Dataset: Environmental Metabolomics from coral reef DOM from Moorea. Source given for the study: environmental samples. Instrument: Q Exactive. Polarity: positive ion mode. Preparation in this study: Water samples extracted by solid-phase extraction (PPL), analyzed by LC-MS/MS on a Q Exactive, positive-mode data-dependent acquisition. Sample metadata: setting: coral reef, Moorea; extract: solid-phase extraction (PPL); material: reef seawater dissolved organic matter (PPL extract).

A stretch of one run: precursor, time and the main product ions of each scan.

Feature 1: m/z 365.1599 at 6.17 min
Peak	peak_mz	Relative
1	105.0699	3027
2	109.0650	2881
3	119.0855	2668
4	145.1011	2893
5	157.1012	2715
6	171.1171	2927
7	173.0963	2561
8	199.1119	3603
9	203.1065	2529
10	213.1280	2820
11	217.1225	2629
12	227.1070	2883
13	241.1226	3308
14	245.1165	2646
15	255.1380	3776
16	259.1325	3637
17	273.1490	2944
18	283.1331	3200
19	287.1283	3222
20	301.1437	4726
21	301.1801	2885
22	305.1393	3083
23	319.1544	4004
24	329.1384	4423
25	329.1752	3847
26	347.1493	6996
27	347.1868	4917
28	365.1586	9999

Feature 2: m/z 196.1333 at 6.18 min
Peak	peak_mz	Relative
1	150.0914	1008
2	150.1275	330
3	164.1070	307
4	178.1227	9999
5	196.1332	7743

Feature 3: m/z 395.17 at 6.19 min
Peak	peak_mz	Relative
1	107.0855	2270
2	119.0853	2627
3	121.1012	2477
4	135.0805	2302
5	145.1011	2458
6	157.1011	3000
7	159.1171	2359
8	171.1166	2301
9	187.1115	2470
10	215.1075	2546
11	229.1224	2544
12	243.1380	2306
13	253.1223	2245
14	271.1326	2961
15	285.1485	3567
16	289.1430	2394
17	299.1273	2641
18	313.1425	3640
19	317.1383	3801
20	331.1541	4670
21	349.1639	3027
22	359.1463	3535
23	359.1865	2719
24	360.1490	2468
25	363.1426	2558
26	377.1594	5263
27	378.1575	2571
28	395.1712	9999

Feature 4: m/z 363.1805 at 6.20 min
Peak	peak_mz	Relative
1	81.0701	1523
2	87.0442	9999
3	105.0547	2229
4	119.0856	1155
5	145.1016	948
6	155.0705	5883
7	157.1013	1125
8	171.1169	1073
9	173.0811	2705
10	183.1171	1056
11	191.0915	1897
12	199.1119	948
13	215.1065	922
14	225.1278	928
15	229.1226	925
16	257.1174	968
17	257.1534	1260
18	271.1335	994
19	281.1534	984
20	285.1490	1150
21	299.1282	925
22	299.1641	1910
23	317.1382	1208
24	317.1753	1511
25	327.1593	1577
26	345.1334	1457
27	345.1704	2644
28	363.1803	4626

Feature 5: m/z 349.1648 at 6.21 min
Peak	peak_mz	Relative
1	119.0856	1975
2	123.0806	1752
3	157.1014	2035
4	159.1168	2218
5	169.1011	1722
6	171.1166	2175
7	173.0958	2137
8	183.1169	2262
9	185.1327	1774
10	187.1117	1726
11	197.1327	2070
12	199.1121	1863
13	211.1124	2049
14	225.1275	2337
15	229.1224	2430
16	239.1438	1882
17	243.1383	2546
18	257.1528	3134
19	267.1380	1767
20	271.1330	2195
21	285.1484	4689
22	289.1436	2367
23	303.1589	4038
24	313.1435	2878
25	313.1797	1759
26	331.1543	5493
27	331.1920	2059
28	349.1644	9999

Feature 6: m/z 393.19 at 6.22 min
Peak	peak_mz	Relative
1	107.0856	2801
2	119.0857	2871
3	133.1012	3166
4	145.1016	3120
5	157.1015	3407
6	173.0957	3472
7	199.1117	3197
8	213.1275	2935
9	227.1072	3444
10	241.1230	3826
11	243.1378	2869
12	255.1388	4032
13	269.1173	3765
14	269.1529	4095
15	283.1325	3944
16	297.1118	2758
17	301.1441	3437
18	311.1276	3142
19	311.1646	3739
20	315.1588	3682
21	329.1383	4667
22	329.1751	6096
23	347.1477	3009
24	357.1320	2782
25	357.1695	5367
26	375.1431	5131
27	375.1817	6402
28	393.1931	9999

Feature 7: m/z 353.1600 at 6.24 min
Peak	peak_mz	Relative
1	107.0856	4167
2	119.0856	4499
3	121.1012	4060
4	147.0804	3869
5	159.1171	4467
6	161.0962	4150
7	171.1171	3991
8	173.0963	4802
9	187.1120	4816
10	201.1272	4580
11	215.1072	4963
12	229.1226	5327
13	233.1158	4030
14	243.1383	4477
15	247.1326	4699
16	261.1487	4704
17	271.1333	4685
18	275.1281	4858
19	289.1434	8769
20	300.1671	4021
21	307.1538	5053
22	317.1380	6313
23	317.1748	5556
24	318.1776	7524
25	335.1490	7143
26	335.1851	5502
27	336.1507	4035
28	353.1574	9999

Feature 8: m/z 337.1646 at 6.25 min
Peak	peak_mz	Relative
1	95.0857	2385
2	119.0856	2688
3	135.0806	2541
4	145.1017	3003
5	157.1011	2715
6	159.1170	3054
7	161.0959	2362
8	171.1169	3274
9	173.0964	2854
10	175.1118	2502
11	185.1328	2512
12	213.1275	2932
13	217.1220	2602
14	227.1429	2347
15	231.1383	4126
16	245.1168	2500
17	245.1533	3608
18	255.1382	3757
19	259.1329	4135
20	273.1486	6430
21	277.1432	2759
22	283.1324	2433
23	291.1588	4052
24	301.1433	6030
25	301.1794	2583
26	319.1540	9628
27	319.1898	2729
28	337.1638	9999

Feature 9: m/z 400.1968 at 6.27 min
Peak	peak_mz	Relative
1	109.0649	2075
2	165.0912	1886
3	183.1018	2486
4	203.1063	1776
5	217.1223	2160
6	231.1375	2143
7	241.1230	2230
8	245.1165	1841
9	259.1333	2758
10	273.1486	3467
11	277.1441	1771
12	287.1282	3627
13	291.1591	2680
14	294.1124	8047
15	301.1433	3850
16	305.1385	4390
17	319.1541	6565
18	323.1495	2736
19	329.1442	2050
20	329.1686	1901
21	333.1335	3641
22	337.1647	4745
23	347.1491	5103
24	347.1863	3098
25	351.1447	4857
26	365.1598	9999
27	365.1970	2107
28	383.1704	5153

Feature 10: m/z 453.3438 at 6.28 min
Peak	peak_mz	Relative
1	93.0699	475
2	100.1122	2077
3	105.0699	471
4	107.0856	453
5	109.0649	520
6	111.0442	469
7	119.0855	453
8	121.1012	500
9	123.0805	550
10	135.0806	664
11	151.0759	424
12	159.0804	498
13	161.0966	493
14	171.1172	432
15	173.0964	428
16	177.0913	520
17	182.1543	547
18	187.1120	434
19	203.1070	444
20	209.1650	2036
21	210.1494	1662
22	226.1918	860
23	336.2267	471
24	418.1922	510
25	435.1636	472
26	435.3333	2986
27	447.3511	613
28	453.3437	9999

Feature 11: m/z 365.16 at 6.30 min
Peak	peak_mz	Relative
1	107.0855	2095
2	109.0648	2082
3	145.1014	2262
4	157.1012	2451
5	171.1171	2993
6	173.0964	2710
7	187.1119	2062
8	199.1119	2350
9	213.1273	2419
10	227.1065	2168
11	241.1228	2627
12	255.1378	3091
13	259.1327	2961
14	259.1692	2484
15	273.1487	2445
16	283.1329	2165
17	283.1693	2551
18	287.1280	2846
19	287.1643	2585
20	301.1435	3444
21	301.1795	2868
22	305.1746	2121
23	319.1539	3576
24	329.1382	2820
25	329.1750	3442
26	347.1489	4653
27	347.1858	4240
28	365.1589	9999

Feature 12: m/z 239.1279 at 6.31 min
Peak	peak_mz	Relative
1	85.0286	8813
2	93.0700	1976
3	95.0856	4516
4	97.0649	3859
5	107.0856	4794
6	109.0649	2010
7	109.1014	1854
8	111.0441	1765
9	119.0856	1583
10	121.0649	2328
11	125.0962	9999
12	133.1012	2187
13	135.0804	1651
14	137.0962	8368
15	139.0755	3779
16	151.1120	1683
17	153.0910	2257
18	155.1068	1844
19	161.0962	4792
20	163.0756	3952
21	175.1119	2478
22	179.1068	7489
23	181.0862	2096
24	193.1222	3086
25	197.1172	3508
26	203.1066	3469
27	221.1174	8422
28	239.1279	8373

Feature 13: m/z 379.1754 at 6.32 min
Peak	peak_mz	Relative
1	107.0856	1808
2	109.0647	1938
3	119.0856	1787
4	123.0805	1793
5	157.1012	1965
6	171.1168	2148
7	173.0964	1899
8	185.0961	1736
9	213.1275	2063
10	227.1069	2180
11	227.1422	1943
12	241.1217	2334
13	255.1372	2256
14	269.1541	2763
15	273.1490	2054
16	283.1076	2453
17	283.1358	2002
18	287.1289	1725
19	287.1646	2544
20	297.1484	3820
21	301.1438	2717
22	315.1272	1852
23	315.1594	3794
24	319.1545	1865
25	333.1695	3569
26	343.1540	3364
27	361.1654	6381
28	379.1754	9999

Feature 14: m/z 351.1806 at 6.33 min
Peak	peak_mz	Relative
1	119.0857	3390
2	135.0801	3143
3	145.1012	4357
4	153.0912	3541
5	157.1012	4128
6	159.1170	4163
7	163.1118	3259
8	171.1166	3477
9	187.1120	3689
10	191.1070	3239
11	199.1121	3547
12	213.1275	3509
13	217.1223	3544
14	227.1068	3684
15	241.1225	3437
16	245.1171	4084
17	259.1329	4122
18	259.1690	3309
19	269.1538	3210
20	273.1484	3907
21	287.1280	3646
22	287.1642	6327
23	305.1387	4279
24	305.1748	3463
25	315.1591	5209
26	333.1332	4866
27	333.1704	8099
28	351.1810	9999

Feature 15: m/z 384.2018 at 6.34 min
Peak	peak_mz	Relative
1	117.0911	5040
2	145.1010	742
3	175.1331	2068
4	200.1434	4234
5	214.1592	1850
6	215.1670	9999
7	229.1227	816
8	233.1754	671
9	243.1382	943
10	257.1542	793
11	270.2220	1074
12	271.1328	888
13	285.1486	1314
14	289.1436	1095
15	303.1593	1839
16	307.1540	1033
17	313.1432	821
18	317.1385	907
19	321.1335	701
20	321.1697	1598
21	331.1541	2251
22	331.1909	805
23	335.1495	1078
24	349.1275	1105
25	349.1651	3753
26	367.1379	844
27	367.1760	2608
28	367.2684	1136

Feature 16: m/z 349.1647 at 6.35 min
Peak	peak_mz	Relative
1	119.0856	2231
2	133.1014	2109
3	135.0806	2054
4	145.1014	2335
5	157.1014	2391
6	159.1171	2268
7	171.1170	2193
8	173.0963	1871
9	175.1124	1925
10	183.1169	1835
11	197.1328	2010
12	215.1068	2301
13	225.1277	1859
14	229.1223	2325
15	239.1428	2015
16	243.1382	3020
17	257.1162	1941
18	257.1541	3005
19	267.1379	2090
20	271.1332	2717
21	285.1486	4362
22	285.1841	2317
23	303.1595	4140
24	313.1430	3186
25	313.1796	2400
26	331.1539	5659
27	331.1910	3091
28	349.1642	9999

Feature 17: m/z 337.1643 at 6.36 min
Peak	peak_mz	Relative
1	107.0492	1732
2	107.0859	1608
3	109.0648	1706
4	119.0857	1932
5	121.1011	1643
6	145.1011	1988
7	157.1010	1966
8	159.1171	2068
9	171.1172	2132
10	173.0956	1709
11	175.0757	1719
12	175.1120	1936
13	185.1326	2085
14	187.1120	1891
15	199.1117	1811
16	213.1279	2250
17	217.1223	1913
18	227.1430	1870
19	231.1396	1839
20	245.1535	2783
21	255.1384	1899
22	259.1331	2629
23	273.1486	3449
24	277.1442	1897
25	291.1589	2715
26	301.1429	2746
27	319.1539	5546
28	337.1636	9999

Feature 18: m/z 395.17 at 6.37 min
Peak	peak_mz	Relative
1	109.0649	3257
2	145.1011	3210
3	157.1014	3244
4	161.0962	3537
5	173.0964	3405
6	187.1120	3105
7	199.1118	3161
8	201.1278	3278
9	215.1069	4323
10	229.1220	3501
11	243.1380	3869
12	253.1247	3383
13	257.1165	3537
14	271.1329	4082
15	285.1485	4670
16	299.1277	3803
17	299.1640	3039
18	303.1589	3169
19	313.1435	3869
20	317.1380	4521
21	331.1537	6991
22	345.1330	3781
23	359.1478	4943
24	359.1828	3318
25	360.1515	3181
26	377.1563	7856
27	378.1581	4360
28	395.1662	9999

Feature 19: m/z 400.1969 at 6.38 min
Peak	peak_mz	Relative
1	217.1227	2028
2	227.1073	2078
3	231.1376	2348
4	245.1178	2051
5	245.1534	2189
6	255.1388	1927
7	259.1336	2811
8	273.1125	2039
9	273.1480	3096
10	287.1278	3533
11	291.1220	2466
12	291.1584	2728
13	301.1428	3658
14	305.1378	3956
15	315.1219	2551
16	319.1536	6788
17	319.1901	2465
18	323.1483	2782
19	329.1378	2186
20	329.1748	1980
21	333.1328	4694
22	337.1638	4606
23	347.1483	5339
24	347.1858	3828
25	351.1440	5272
26	365.1590	9999
27	365.1970	3366
28	383.1714	5760

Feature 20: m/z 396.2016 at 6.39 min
Peak	peak_mz	Relative
1	95.0855	787
2	157.1011	810
3	173.0962	810
4	223.1484	867
5	241.1226	997
6	251.1443	806
7	255.1388	999
8	269.1537	2265
9	271.1696	1111
10	273.1482	991
11	283.1328	1136
12	287.1641	1496
13	297.1483	2358
14	301.1430	1817
15	315.1585	4531
16	319.1546	1454
17	329.1383	1000
18	333.1327	1345
19	333.1696	3257
20	343.1541	3444
21	343.1913	824
22	347.1490	978
23	361.1272	1450
24	361.1649	9999
25	361.2006	796
26	379.1364	1598
27	379.1752	5834
28	396.2047	1439

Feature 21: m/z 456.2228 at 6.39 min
Peak	peak_mz	Relative
1	135.0804	3518
2	161.0960	3249
3	171.1167	3205
4	229.1226	3720
5	255.1363	3349
6	283.1331	3567
7	297.1485	4174
8	301.1438	3193
9	315.1593	3899
10	329.1747	4301
11	343.1537	6078
12	347.1492	3274
13	357.1699	5727
14	361.1249	3191
15	361.1660	4702
16	371.1491	3198
17	375.1422	3547
18	375.1808	8149
19	379.1818	3293
20	385.1619	3501
21	389.1615	4143
22	393.1466	3767
23	393.1910	3896
24	403.1747	9418
25	421.1441	4755
26	421.1917	9999
27	439.2052	4226
28	447.3484	3298

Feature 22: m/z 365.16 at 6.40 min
Peak	peak_mz	Relative
1	119.0856	2185
2	133.1012	2252
3	145.1015	2235
4	157.1011	2463
5	159.1168	2215
6	171.1167	2761
7	187.1116	2524
8	199.1118	2494
9	203.1066	2510
10	213.1273	2134
11	227.1074	2314
12	241.1221	2807
13	245.1169	2612
14	255.1386	3166
15	269.1171	2158
16	273.1486	2783
17	283.1371	2184
18	283.1658	2339
19	287.1279	3322
20	287.1642	2453
21	301.1434	4245
22	301.1799	3340
23	319.1539	2993
24	329.1378	4824
25	329.1749	3669
26	347.1490	4553
27	347.1859	3740
28	365.1586	9999

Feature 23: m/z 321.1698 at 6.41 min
Peak	peak_mz	Relative
1	107.0856	1824
2	109.0649	1809
3	119.0857	2015
4	133.1012	2024
5	145.1013	2507
6	157.1013	2549
7	159.1168	2431
8	161.0965	1727
9	171.1169	2646
10	173.0960	2398
11	175.1120	2178
12	187.1116	2009
13	197.1327	1750
14	201.0906	1830
15	201.1273	2018
16	215.1071	2344
17	215.1432	1908
18	229.1223	2422
19	243.1010	1720
20	243.1380	3017
21	257.1535	3894
22	261.1486	2551
23	275.1281	1865
24	275.1642	3476
25	285.1485	3488
26	303.1230	2010
27	303.1588	7216
28	321.1694	9999

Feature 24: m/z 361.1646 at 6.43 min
Peak	peak_mz	Relative
1	93.0700	1116
2	95.0854	1180
3	105.0699	1311
4	107.0857	1229
5	119.0852	1163
6	133.1014	1128
7	135.0801	1182
8	145.1012	1143
9	157.1011	1468
10	171.1169	1348
11	183.1168	1318
12	187.1105	1199
13	195.1170	1200
14	197.0960	1212
15	199.1124	1484
16	255.1378	1676
17	269.1538	2202
18	273.1496	1158
19	283.1330	1827
20	287.1650	1231
21	297.1480	1950
22	301.1439	1279
23	315.1593	2854
24	325.1432	1512
25	325.1810	1207
26	343.1544	3747
27	343.1917	1743
28	361.1642	9999

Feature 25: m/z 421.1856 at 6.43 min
Peak	peak_mz	Relative
1	95.0493	1755
2	105.0698	1705
3	107.0857	2118
4	109.0649	1808
5	119.0855	1804
6	121.1014	1933
7	123.0805	1611
8	149.0958	1697
9	157.1013	1971
10	173.0964	1800
11	177.0910	1626
12	183.1164	1863
13	199.1117	1913
14	225.1281	1749
15	269.1538	1672
16	279.1381	1651
17	283.1325	1721
18	297.1481	2148
19	311.1640	2149
20	315.1589	1636
21	325.1440	2068
22	339.1596	2160
23	343.1533	2306
24	357.1691	3025
25	375.1814	1877
26	385.1613	2651
27	403.1730	3796
28	421.1847	9999

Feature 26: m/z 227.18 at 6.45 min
Peak	peak_mz	Relative
1	83.0857	435
2	100.1121	9999
3	107.0854	305
4	121.1012	327
5	209.1608	2859

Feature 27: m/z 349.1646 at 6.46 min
Peak	peak_mz	Relative
1	95.0857	1518
2	107.0854	1793
3	109.0650	1551
4	133.1011	2087
5	145.1013	2187
6	157.1012	1816
7	159.1171	1846
8	161.0965	1588
9	171.1169	2057
10	173.0964	1954
11	187.1119	1903
12	197.1330	1926
13	225.1277	2106
14	229.1230	2091
15	239.1435	1671
16	243.1380	2746
17	257.1536	2588
18	267.1378	1514
19	271.1333	2291
20	285.1486	3838
21	285.1847	1651
22	289.1442	1780
23	303.1592	3222
24	313.1431	2873
25	313.1799	2279
26	331.1541	5761
27	331.1914	2445
28	349.1641	9999

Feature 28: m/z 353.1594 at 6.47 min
Peak	peak_mz	Relative
1	107.0855	4167
2	109.0648	3518
3	119.0855	3554
4	123.0807	3628
5	133.1011	3491
6	157.1012	3508
7	159.1169	4177
8	161.0961	4231
9	171.1167	3801
10	173.0963	3488
11	187.1116	4995
12	201.1272	3503
13	215.1069	4328
14	229.1225	5356
15	243.1373	4106
16	247.1326	3784
17	257.1175	3930
18	261.1488	3972
19	271.1325	3618
20	275.1279	4926
21	289.1432	6176
22	307.1533	4768
23	317.1382	4780
24	317.1746	5288
25	335.1483	7446
26	335.1857	4397
27	336.1485	3713
28	353.1580	9999

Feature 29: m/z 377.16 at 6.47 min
Peak	peak_mz	Relative
1	107.0859	1476
2	109.0651	1393
3	119.0851	1443
4	133.1012	1354
5	173.0961	1454
6	183.1170	1764
7	197.1329	1604
8	213.1270	1361
9	225.1280	1572
10	229.1223	1341
11	239.1427	1395
12	253.1220	1634
13	257.1172	1537
14	267.1382	1766
15	271.1334	2090
16	285.1488	1929
17	299.1281	1634
18	299.1646	1548
19	313.1430	2663
20	313.1793	1747
21	317.1391	1576
22	331.1542	2309
23	331.1901	1538
24	341.1379	1579
25	341.1754	2293
26	359.1466	3149
27	359.1901	2292
28	377.1584	9999

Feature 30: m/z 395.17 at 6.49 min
Peak	peak_mz	Relative
1	107.0857	3723
2	109.0647	4231
3	119.0855	3506
4	121.1012	3081
5	123.0807	3171
6	145.1011	3479
7	159.1168	3254
8	161.0963	3188
9	173.0961	4184
10	183.1164	3134
11	211.1121	3288
12	215.1065	3261
13	229.1224	4340
14	243.1375	4077
15	271.1329	4978
16	285.1483	3554
17	289.1438	3144
18	299.1271	4506
19	313.1425	4401
20	317.1385	3935
21	331.1535	4482
22	349.1645	3161
23	359.1456	4050
24	359.1873	4218
25	377.1590	8188
26	377.2040	3154
27	378.1549	3330
28	395.1673	9999

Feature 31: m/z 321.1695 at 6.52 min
Peak	peak_mz	Relative
1	105.0699	1694
2	107.0856	2003
3	119.0856	2361
4	123.0804	1664
5	133.1011	2065
6	145.1014	2265
7	157.1012	2369
8	159.1168	2225
9	171.1169	2529
10	173.0959	1905
11	173.1326	2108
12	187.1115	1800
13	197.1327	1948
14	201.0905	1825
15	201.1277	1832
16	215.1069	2253
17	215.1429	2156
18	229.1221	2261
19	229.1582	2095
20	243.1379	3142
21	257.1169	2282
22	257.1537	4155
23	261.1486	2029
24	275.1643	3235
25	285.1482	3759
26	303.1227	2406
27	303.1588	6630
28	321.1694	9999

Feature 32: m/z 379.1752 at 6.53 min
Peak	peak_mz	Relative
1	95.0855	1678
2	109.0649	1999
3	119.0857	2098
4	157.1013	1972
5	161.0961	2138
6	171.1168	2123
7	173.0968	1975
8	199.1113	1861
9	213.1270	2242
10	227.1429	1964
11	241.1218	1728
12	255.1379	3037
13	259.1328	1769
14	269.1532	2610
15	273.1481	2622
16	283.1327	2272
17	287.1643	2076
18	297.1479	2573
19	301.1430	3051
20	315.1590	3728
21	333.1694	3896
22	343.1540	3296
23	343.1905	2051
24	347.1510	2119
25	361.1649	5004
26	361.2018	1732
27	362.1638	1930
28	379.1743	9999

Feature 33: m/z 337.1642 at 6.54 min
Peak	peak_mz	Relative
1	119.0854	2270
2	145.1011	2622
3	157.1010	2780
4	159.1171	2290
5	161.0963	2106
6	171.1172	2082
7	173.0960	2057
8	185.1323	2207
9	189.1277	2069
10	199.1117	2234
11	203.1065	2505
12	213.1275	2729
13	217.1228	2629
14	227.1434	2290
15	231.1383	2861
16	241.1223	2413
17	245.1169	2097
18	245.1540	3130
19	255.1380	2109
20	259.1330	3293
21	273.1483	5302
22	277.1436	2225
23	291.1587	3962
24	301.1430	4162
25	301.1793	2070
26	319.1538	7157
27	319.1909	2680
28	337.1639	9999

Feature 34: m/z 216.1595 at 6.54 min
Peak	peak_mz	Relative
1	86.0601	542
2	88.1121	591
3	101.0597	1626
4	114.0550	509
5	129.0546	1223
6	156.1383	6759
7	184.1331	9999

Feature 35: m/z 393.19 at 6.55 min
Peak	peak_mz	Relative
1	93.0698	2366
2	107.0855	3169
3	109.0647	2629
4	119.0853	2545
5	133.1010	2623
6	135.0802	2545
7	145.1009	2569
8	157.1014	2539
9	171.1168	2816
10	183.1170	2315
11	187.1116	2425
12	195.1172	2387
13	227.1071	2506
14	229.1223	2651
15	241.1214	2863
16	255.1383	3256
17	269.1541	3796
18	297.1483	2485
19	301.1433	2509
20	311.1641	3259
21	315.1226	2986
22	315.1599	3094
23	329.1751	4072
24	347.1865	2684
25	357.1697	4492
26	375.1369	4033
27	375.1836	5390
28	393.1912	9999

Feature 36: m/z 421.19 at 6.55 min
Peak	peak_mz	Relative
1	81.0700	611
2	109.0646	834
3	119.0855	799
4	123.0805	637
5	131.0858	660
6	157.1018	627
7	161.0966	637
8	173.0965	590
9	183.1173	626
10	205.0843	754
11	227.1066	726
12	241.1230	599
13	243.1389	640
14	255.1376	646
15	269.1540	599
16	283.1333	749
17	283.1700	601
18	297.1491	1012
19	311.1651	958
20	325.1436	690
21	329.1764	690
22	339.1599	940
23	343.1551	789
24	357.1711	1179
25	375.1823	716
26	385.1578	726
27	403.1736	1659
28	421.1845	9999

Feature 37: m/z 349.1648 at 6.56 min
Peak	peak_mz	Relative
1	107.0854	1987
2	109.0648	1918
3	119.0860	1788
4	145.1011	2444
5	157.1012	2763
6	159.1168	2187
7	171.1168	2352
8	173.0964	2062
9	183.1169	2127
10	187.1116	1943
11	197.1325	2065
12	201.1267	1786
13	211.1121	1780
14	225.1275	2020
15	229.1226	1920
16	239.1437	1893
17	243.1378	3903
18	257.1534	2489
19	271.1325	2807
20	285.1488	4006
21	285.1845	1963
22	289.1431	2032
23	303.1590	4575
24	313.1430	2927
25	313.1792	2588
26	331.1536	5375
27	331.1904	3752
28	349.1641	9999

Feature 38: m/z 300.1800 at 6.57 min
Peak	peak_mz	Relative
1	107.0855	854
2	111.0804	484
3	113.0596	865
4	123.0804	561
5	125.0961	573
6	129.0545	425
7	137.0962	312
8	153.0908	500
9	155.1065	915
10	163.1117	401
11	165.0911	494
12	177.1271	370
13	179.1066	365
14	181.0859	2129
15	181.1220	936
16	187.1119	308
17	195.1384	323
18	205.1222	722
19	207.1016	934
20	219.1381	407
21	223.1329	3767
22	225.1122	2580
23	247.1327	862
24	265.1431	4067
25	283.1535	9999

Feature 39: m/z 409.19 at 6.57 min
Peak	peak_mz	Relative
1	83.0492	3448
2	107.0854	3815
3	119.0854	3571
4	121.1014	3850
5	133.1013	3541
6	135.0805	3828
7	145.1011	3691
8	157.1012	3919
9	161.0964	3500
10	171.1166	3355
11	173.0957	3735
12	211.1115	3519
13	239.1432	3508
14	267.1375	3678
15	271.1320	3774
16	285.1481	4023
17	299.1638	4458
18	313.1428	4783
19	327.1589	4657
20	331.1532	5265
21	345.1692	6453
22	363.1808	4058
23	373.1632	5588
24	374.1678	3533
25	377.1618	3366
26	391.1742	7646
27	392.1753	3426
28	409.1842	9999

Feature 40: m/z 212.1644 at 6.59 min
Peak	peak_mz	Relative
1	79.0543	652
2	81.0700	2438
3	83.0856	3413
4	86.0602	532
5	93.0699	2397
6	95.0855	1128
7	96.0808	378
8	97.0648	1138
9	97.1012	556
10	100.0755	862
11	107.0855	2226
12	109.1012	893
13	110.0964	472
14	111.0804	1120
15	114.0914	754
16	121.1011	1446
17	124.1121	379
18	125.1323	413
19	128.1069	426
20	135.1166	468
21	149.1325	5839
22	159.1169	864
23	166.1591	8691
24	167.1431	2142
25	177.1268	529
26	184.1696	1343
27	194.1539	892
28	212.1645	9999

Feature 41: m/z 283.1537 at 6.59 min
Peak	peak_mz	Relative
1	93.0700	898
2	95.0855	1058
3	107.0855	1537
4	111.0803	1031
5	113.0598	1003
6	119.0855	1251
7	121.1011	947
8	123.0803	1166
9	125.0961	9999
10	133.1008	969
11	135.0804	864
12	139.0752	1343
13	145.1013	965
14	147.0803	870
15	159.1167	979
16	163.1116	1080
17	177.0909	1157
18	181.0862	1597
19	187.1118	1003
20	191.1061	978
21	205.1223	1560
22	219.1385	942
23	223.1317	1488
24	233.1173	971
25	247.1327	1074
26	251.1267	818
27	265.1434	1791
28	283.1518	1540

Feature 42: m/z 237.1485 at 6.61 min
Peak	peak_mz	Relative
1	81.0700	232
2	93.0699	413
3	99.0440	271
4	105.0699	220
5	107.0856	355
6	109.0648	472
7	119.0856	332
8	121.0648	479
9	121.1011	268
10	131.0855	434
11	133.1011	318
12	135.0804	496
13	137.0597	507
14	139.0754	335
15	145.1012	233
16	149.0964	248
17	151.0756	225
18	159.1169	2374
19	161.0958	254
20	163.0753	740
21	173.1325	336
22	177.0910	361
23	177.1270	718
24	181.0860	1368
25	191.1430	213
26	201.1273	231
27	219.1381	1034
28	237.1485	9999

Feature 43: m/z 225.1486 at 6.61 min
Peak	peak_mz	Relative
1	95.0855	357
2	105.0698	374
3	107.0855	343
4	119.0854	352
5	121.1012	9999
6	123.0804	337
7	149.0961	675
8	161.1325	1210
9	165.0911	303
10	179.1430	846
11	207.1380	3606
12	225.1482	1742

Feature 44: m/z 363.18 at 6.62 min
Peak	peak_mz	Relative
1	81.0701	2326
2	107.0854	1882
3	109.0648	2064
4	119.0853	2023
5	143.0853	1666
6	145.1012	1880
7	157.1013	2302
8	173.0958	1692
9	183.1167	2143
10	185.1324	1743
11	187.1113	1586
12	197.1327	1813
13	225.1279	2159
14	229.1223	1953
15	239.1445	2038
16	243.1379	2331
17	257.1176	1748
18	257.1530	2541
19	271.1334	1941
20	271.1694	3064
21	281.1534	2076
22	285.1484	3073
23	299.1641	4409
24	317.1750	2549
25	327.1590	3757
26	345.1319	1782
27	345.1701	5405
28	363.1803	9999

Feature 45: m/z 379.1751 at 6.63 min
Peak	peak_mz	Relative
1	81.0701	2622
2	95.0855	2169
3	107.0856	2544
4	109.0649	2488
5	119.0856	2595
6	145.1008	2293
7	157.1011	2881
8	171.1168	2842
9	187.1123	2514
10	213.1272	2486
11	215.1068	2173
12	227.1065	2489
13	241.1228	2688
14	255.1382	2478
15	269.1535	2575
16	273.1487	2925
17	283.1329	2290
18	287.1641	2368
19	297.1481	3401
20	301.1432	3298
21	315.1588	4953
22	319.1547	2180
23	333.1687	3691
24	343.1541	3608
25	347.1507	2336
26	361.1644	5864
27	362.1624	2341
28	379.1748	9999

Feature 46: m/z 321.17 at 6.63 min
Peak	peak_mz	Relative
1	119.0855	2003
2	121.1013	1620
3	133.1012	2313
4	143.0855	3977
5	145.1013	2588
6	157.1010	1634
7	159.0804	1632
8	159.1168	2131
9	161.0961	4860
10	171.1168	2802
11	173.0963	2248
12	173.1325	2245
13	175.1118	1572
14	187.1115	1634
15	189.1275	1579
16	215.1076	1769
17	215.1431	2088
18	229.1227	1651
19	229.1586	1682
20	233.1177	1683
21	243.1379	3066
22	257.1537	3281
23	261.1478	2088
24	275.1637	3083
25	285.1484	2442
26	303.1228	1846
27	303.1589	6669
28	321.1694	9999

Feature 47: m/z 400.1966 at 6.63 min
Peak	peak_mz	Relative
1	217.1223	2171
2	233.1167	1843
3	241.1229	2398
4	245.1182	2517
5	259.1329	2688
6	263.1266	1878
7	273.1121	2178
8	273.1481	3432
9	287.1276	3945
10	291.1229	1985
11	291.1587	2495
12	301.1431	3369
13	301.1788	2102
14	305.1379	4301
15	315.1221	2040
16	319.1538	6513
17	319.1902	2110
18	323.1487	3269
19	329.1381	1899
20	329.1703	2024
21	333.1328	3462
22	337.1642	5307
23	347.1484	5722
24	347.1859	3637
25	351.1436	6113
26	365.1592	9999
27	365.1973	2712
28	383.1692	5878

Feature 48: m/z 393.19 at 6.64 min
Peak	peak_mz	Relative
1	93.0699	3175
2	95.0494	3171
3	109.0645	3136
4	119.0855	4011
5	131.0857	3398
6	145.1013	3515
7	157.1014	3554
8	171.1172	3513
9	173.0955	3360
10	183.1165	3351
11	185.0961	3343
12	227.1073	3354
13	229.1231	3534
14	241.1225	3802
15	269.1516	3464
16	283.1332	3388
17	297.1482	3615
18	301.1435	3417
19	311.1632	4143
20	315.1224	3524
21	315.1583	4573
22	329.1750	5486
23	333.1708	3171
24	347.1859	5003
25	357.1701	4920
26	375.1426	3490
27	375.1818	9101
28	393.1902	9999

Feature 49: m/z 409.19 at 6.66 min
Peak	peak_mz	Relative
1	83.0494	2489
2	107.0858	2885
3	109.0647	2739
4	119.0856	3325
5	121.1013	2668
6	145.1010	2751
7	157.1013	2849
8	161.0961	2595
9	171.1163	3176
10	173.0968	3672
11	185.0965	2629
12	201.1276	2529
13	211.1116	2920
14	257.1172	2673
15	267.1378	2798
16	271.1324	2976
17	285.1486	3059
18	299.1267	2666
19	299.1635	2866
20	313.1432	3589
21	327.1581	3496
22	331.1537	2751
23	345.1700	4113
24	363.1805	2678
25	373.1614	3774
26	391.1733	5268
27	392.1753	2697
28	409.1876	9999

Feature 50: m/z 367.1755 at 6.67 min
Peak	peak_mz	Relative
1	107.0856	5244
2	109.0648	5024
3	119.0856	4692
4	145.1011	4450
5	149.0966	4182
6	157.1011	4289
7	159.1170	5327
8	161.0963	5146
9	171.1168	4489
10	173.0961	4682
11	197.1324	4858
12	201.1279	5170
13	203.1064	4714
14	215.1071	4982
15	229.1228	5014
16	243.1380	6655
17	257.1543	5673
18	271.1329	5995
19	285.1484	6440
20	289.1429	6401
21	303.1589	7480
22	321.1703	4477
23	331.1534	7128
24	331.1904	4543
25	332.1560	5693
26	349.1642	9086
27	350.1659	7035
28	367.1736	9999

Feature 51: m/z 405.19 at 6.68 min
Peak	peak_mz	Relative
1	93.0699	1406
2	95.0490	1267
3	107.0853	1914
4	109.0649	1295
5	119.0854	1494
6	131.0855	1427
7	133.1012	1479
8	135.0804	1504
9	145.1013	1368
10	157.1014	1282
11	161.0963	1400
12	171.1168	1565
13	183.1167	1343
14	229.1226	1521
15	267.1378	2131
16	281.1534	1958
17	323.1638	1908
18	327.1591	1649
19	341.1757	2192
20	343.2826	1863
21	345.1696	1555
22	359.1847	1678
23	369.1693	2394
24	373.1254	1311
25	373.1661	1346
26	387.1404	1276
27	387.1805	4067
28	405.1901	9999
